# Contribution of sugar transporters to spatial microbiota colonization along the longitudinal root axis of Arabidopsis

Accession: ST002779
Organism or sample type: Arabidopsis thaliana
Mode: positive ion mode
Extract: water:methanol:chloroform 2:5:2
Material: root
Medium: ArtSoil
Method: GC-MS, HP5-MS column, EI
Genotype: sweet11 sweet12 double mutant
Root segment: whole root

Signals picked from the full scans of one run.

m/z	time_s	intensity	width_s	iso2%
139.1	1411	1.0e4	2	22
109.1	1411	9.0e3	2	-
121.1	1411	8.9e3	2	-
215.1	1411	8.6e3	2	-
130.1	1411	7.6e3	2	-
254.1	1411	7.1e3	3	-
343.2	1411	7.1e3	3	-
117.0	1411	7.0e3	4	-
271.2	1411	6.1e3	2	-
372.3	1411	5.7e3	2	13
137.1	1411	4.7e3	2	-
239.1	1411	4.4e3	4	-
228.2	1411	4.2e3	2	-
227.2	1411	4.1e3	2	-
241.1	1411	4.1e3	2	-
469.4	1411	4.0e3	2	-
175.1	1411	4.0e3	2	-
214.1	1411	3.4e3	2	-
295.1	1411	3.2e3	2	-
110.1	1411	3.0e3	3	-
106.0	1411	2.9e3	3	-
353.3	1411	2.9e3	2	-
94.1	1411	2.9e3	2	-
273.2	1411	2.8e3	2	-
172.1	1411	2.7e3	2	-
309.2	1411	2.7e3	2	-
183.1	1411	2.5e3	3	-
122.1	1411	2.4e3	2	-
163.0	1411	5.1e3	3	-
189.1	1411	5.0e3	3	-
229.1	1411	4.0e3	2	-
243.2	1411	4.0e3	3	-
216.1	1411	2.4e3	2	-
240.1	1411	2.3e3	2	-
470.3	1411	2.2e3	2	-
345.2	1411	2.2e3	3	-
231.1	1411	2.1e3	3	-
103.0	1420	7.3e3	4	-
271.1	1420	6.3e3	2	-
262.0	1420	2.7e3	2	-
245.1	1420	2.7e3	2	-
233.0	1420	2.5e3	3	-
306.1	1420	2.5e3	2	-
450.2	1420	1.7e4	2	23
218.1	1420	1.0e4	3	-
169.1	1420	6.7e3	3	-
243.1	1420	5.9e3	2	-
219.0	1420	5.5e3	5	-
205.0	1420	4.7e3	5	-
320.1	1420	3.6e3	2	-
361.2	1421	1.5e4	2	20
321.1	1421	1.4e4	2	14
232.1	1421	8.5e3	2	-
305.1	1421	3.6e3	3	-
319.1	1421	3.2e3	2	-
231.0	1421	2.8e3	3	-
157.0	1421	2.7e3	3	-
272.1	1421	2.1e3	2	-
129.0	1421	8.1e3	3	-
324.9	1422	2.8e3	4	-
415.0	1422	3.7e3	3	-
370.1	1422	2.3e3	3	-
279.0	1422	2.3e3	3	-
295.1	1422	1.1e4	3	29
503.2	1422	8.3e3	3	-
342.0	1422	4.5e3	4	-
505.1	1422	3.9e3	2	-
401.0	1422	3.4e3	3	-
369.1	1422	5.3e3	3	-
431.1	1423	7.0e3	3	16
482.4	1435	2.8e3	2	-
117.1	1435	1.8e4	2	-
193.0	1435	7.6e3	4	-
181.1	1435	6.0e3	2	-
142.1	1435	4.4e3	2	-
89.0	1435	4.1e3	3	-
328.1	1435	3.4e3	3	-
84.1	1435	3.1e3	3	-
68.1	1435	3.0e3	2	-
126.0	1435	2.6e3	5	-
222.1	1435	2.6e3	3	-
180.0	1435	2.4e3	3	-
175.1	1435	1.9e4	2	-
177.1	1435	1.9e4	2	-
155.1	1435	1.9e4	2	-
67.0	1435	1.7e4	2	-
157.1	1435	1.6e4	2	-
355.3	1435	1.5e4	2	-
199.1	1435	1.5e4	2	-
329.3	1435	1.5e4	2	-
137.1	1435	1.4e4	2	-
134.1	1435	1.4e4	2	-
158.1	1435	1.3e4	2	-
162.1	1435	1.2e4	2	-
185.1	1435	1.2e4	2	-
108.1	1435	1.2e4	2	-
106.1	1435	1.2e4	2	-
261.2	1435	1.1e4	2	12
144.1	1435	1.1e4	2	-
187.1	1435	1.1e4	2	-
354.3	1435	1.1e4	2	-
122.1	1435	1.1e4	2	-
96.1	1435	1.0e4	4	-
99.1	1435	1.0e4	2	-
214.1	1435	9.6e3	2	-
368.3	1435	8.9e3	2	-
136.1	1435	8.6e3	2	-
115.0	1435	8.3e3	3	-
288.3	1435	8.2e3	2	-
283.1	1435	8.1e3	3	-
169.1	1435	8.0e3	3	-
302.3	1435	8.0e3	2	-
94.1	1435	8.0e3	2	-
241.2	1435	7.5e3	2	-
235.2	1435	7.4e3	2	-
110.1	1435	7.1e3	3	-
233.2	1435	6.8e3	2	-
234.2	1435	6.5e3	2	-
205.1	1435	6.4e3	3	-
156.1	1435	6.2e3	2	-
92.1	1435	6.1e3	2	-
195.1	1435	5.9e3	3	-
101.0	1435	5.2e3	2	-
116.0	1435	5.2e3	2	-
216.1	1435	5.1e3	2	-
367.3	1435	5.0e3	2	-
182.1	1435	4.7e3	2	-
269.1	1435	4.2e3	4	-
80.0	1435	3.9e3	3	-
211.1	1435	3.9e3	3	-
188.1	1435	3.8e3	2	-
339.3	1435	3.7e3	2	-
345.2	1435	3.6e3	3	-
202.1	1435	3.6e3	2	-
248.2	1435	3.5e3	2	-
168.0	1435	3.4e3	2	-
167.1	1435	3.3e3	3	-
243.1	1435	3.2e3	3	-
198.1	1435	3.1e3	2	-
61.0	1435	2.8e3	3	-
194.0	1435	2.8e3	3	-
170.1	1435	2.6e3	3	-
285.1	1435	2.5e3	3	-
291.1	1435	2.4e3	2	22
184.0	1435	2.1e3	2	-
271.1	1435	2.1e3	3	-
215.2	1435	1.7e4	2	-
189.1	1435	1.7e4	2	-
303.3	1435	1.6e4	2	-
201.1	1435	1.4e4	2	-
259.2	1435	1.2e4	2	-
171.1	1435	1.2e4	2	-
247.2	1435	1.2e4	2	-
125.1	1435	1.1e4	3	-
229.2	1435	1.1e4	2	-
245.2	1435	1.1e4	2	-
174.1	1435	1.1e4	2	-
151.1	1435	1.0e4	2	-
197.1	1435	9.7e3	2	-
274.2	1435	8.9e3	2	-
228.2	1435	8.9e3	2	-
273.2	1435	8.7e3	2	-
227.1	1435	8.4e3	2	-
287.2	1435	8.1e3	2	-
74.1	1435	8.1e3	3	-
221.2	1435	8.1e3	3	-
204.1	1435	7.2e3	3	-
139.1	1435	6.7e3	2	-
118.0	1435	6.7e3	2	-
200.1	1435	6.5e3	2	-
231.1	1435	6.5e3	3	-
172.1	1435	6.4e3	2	-
395.4	1435	6.3e3	2	-
196.1	1435	5.8e3	3	-
183.1	1435	5.6e3	2	-
141.1	1435	5.1e3	3	-
301.2	1435	4.9e3	2	-
342.2	1435	4.6e3	3	-
186.1	1435	4.3e3	2	-
289.2	1435	4.0e3	2	-
353.3	1435	3.9e3	2	-
250.1	1435	3.7e3	2	-
239.1	1435	3.6e3	3	-
153.1	1435	3.6e3	2	-
138.1	1435	3.5e3	2	-
104.0	1435	3.3e3	3	-
230.1	1435	3.2e3	2	-
154.0	1435	2.3e3	3	-
152.0	1435	2.1e3	2	-
225.1	1435	2.1e3	3	-
132.1	1436	1.3e4	2	-
179.1	1436	7.1e3	3	-
128.1	1436	4.9e3	1	-
249.0	1436	4.2e3	4	-
315.1	1436	3.5e3	3	-
485.4	1436	3.5e3	2	-
242.1	1436	2.7e3	2	-
458.4	1436	2.2e3	2	-
484.4	1436	4.3e3	3	-
297.1	1436	2.5e3	3	-
370.3	1436	2.1e3	2	-
215.1	1441	2.8e3	2	-
97.0	1454	3.0e3	132	-
221.0	1462	5.2e3	10	-
295.0	1462	2.2e3	5	-
223.0	1480	3.3e3	4	-
401.0	1480	2.5e3	3	-
295.1	1480	7.8e3	3	27
219.1	1480	3.6e3	5	-
415.0	1480	3.0e3	3	-
205.0	1480	6.0e3	4	-
103.0	1480	5.8e3	5	-
189.0	1480	2.8e3	6	-
429.1	1481	1.5e4	3	-
218.1	1481	7.5e3	5	-
430.1	1481	7.3e3	3	-
169.0	1481	5.7e3	3	-
503.1	1481	5.0e3	3	-
431.1	1481	4.3e3	3	16
369.1	1481	3.8e3	3	-
505.1	1481	2.1e3	3	-
129.0	1481	6.8e3	4	-
451.2	1481	5.9e3	3	21
243.1	1481	4.1e3	3	-
438.2	1481	3.7e3	2	-
319.1	1481	2.7e3	3	-
157.0	1481	2.1e3	5	-
204.1	1481	1.4e4	3	-
437.2	1481	7.5e3	3	-
271.1	1481	5.1e3	3	25
206.1	1481	3.1e3	3	-
156.0	1490	2.3e3	54	-
237.0	1497	2.5e3	3	-
203.0	1497	2.1e3	4	-
238.1	1497	3.4e3	3	-
219.0	1497	7.0e3	3	-
179.0	1497	6.2e3	3	16
71.1	1497	4.1e3	4	-
236.1	1497	6.7e3	3	-
192.0	1497	4.8e3	4	-
85.1	1497	3.3e3	4	-
488.4	1497	3.6e3	3	-
129.0	1528	5.2e3	10	-
219.0	1550	2.5e3	7	-
295.1	1550	5.1e3	4	-
355.1	1550	1.3e4	4	-
430.1	1550	4.6e3	4	-
357.1	1550	3.8e3	4	18
503.1	1550	3.0e3	4	-
221.1	1551	1.6e4	4	18
369.1	1551	2.7e3	4	-
429.1	1551	9.3e3	4	-
356.1	1551	5.5e3	4	-
431.1	1551	3.2e3	4	20
316.2	1556	8.5e3	3	-
175.1	1556	3.7e3	4	-
96.9	1587	2.4e3	17	-
219.0	1594	3.7e3	4	-
576.5	1594	2.6e3	3	23
183.1	1601	2.3e3	4	-
